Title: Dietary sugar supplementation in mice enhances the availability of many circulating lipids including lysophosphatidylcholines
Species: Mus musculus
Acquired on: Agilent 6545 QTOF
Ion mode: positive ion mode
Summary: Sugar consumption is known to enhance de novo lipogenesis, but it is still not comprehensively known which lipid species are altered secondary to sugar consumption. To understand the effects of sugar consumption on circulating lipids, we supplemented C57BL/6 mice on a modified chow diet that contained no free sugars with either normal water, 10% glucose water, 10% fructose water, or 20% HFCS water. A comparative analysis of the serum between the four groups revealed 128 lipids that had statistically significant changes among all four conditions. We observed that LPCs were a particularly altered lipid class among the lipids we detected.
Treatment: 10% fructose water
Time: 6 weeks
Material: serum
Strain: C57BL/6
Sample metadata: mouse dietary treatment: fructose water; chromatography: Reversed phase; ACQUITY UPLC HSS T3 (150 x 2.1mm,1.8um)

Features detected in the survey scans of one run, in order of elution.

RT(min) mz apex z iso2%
18.55 878.6 1.2e3 - -
18.55 896.6 5.1e2 - -
18.55 868.6 5.0e2 1 -
18.55 634.5 4.5e2 - -
18.55 613.6 3.7e2 - -
18.56 833.7 2.1e3 1 16
18.56 1506.9 1.7e3 1 -
18.56 775.9 7.7e2 1 -
18.56 773.6 3.9e2 - -
18.57 569.5 8.2e2 1 -
18.57 798.5 7.9e2 1 -
18.57 855.7 3.3e2 - -
18.58 826.6 7.2e2 1 -
18.58 761.6 4.4e2 - -
18.58 711.6 3.2e2 - -
18.58 773.6 3.2e2 - -
18.59 780.6 1.0e3 1 -
18.59 705.5 9.3e2 1 -
18.59 895.6 8.8e2 - -
18.59 283.3 7.4e2 - -
18.59 802.6 5.1e2 - -
18.59 339.3 4.5e2 - -
18.59 841.7 4.3e2 - -
18.59 716.4 3.7e2 - -
18.60 728.6 1.3e3 1 -
18.60 624.6 1.2e3 - -
18.60 369.4 7.5e2 - -
18.60 785.7 6.9e2 1 -
18.60 879.6 6.8e2 - -
18.60 813.7 6.7e2 - -
18.60 776.4 6.7e2 - -
18.62 807.6 3.2e2 - -
18.65 838.6 5.7e2 - -
18.66 815.6 5.8e2 1 -
18.66 374.4 5.4e2 - -
18.66 220.9 5.1e2 - -
18.66 990.7 4.9e2 - -
18.69 563.5 8.9e2 1 -
18.70 429.4 6.1e2 - -
18.71 264.9 3.7e2 - -
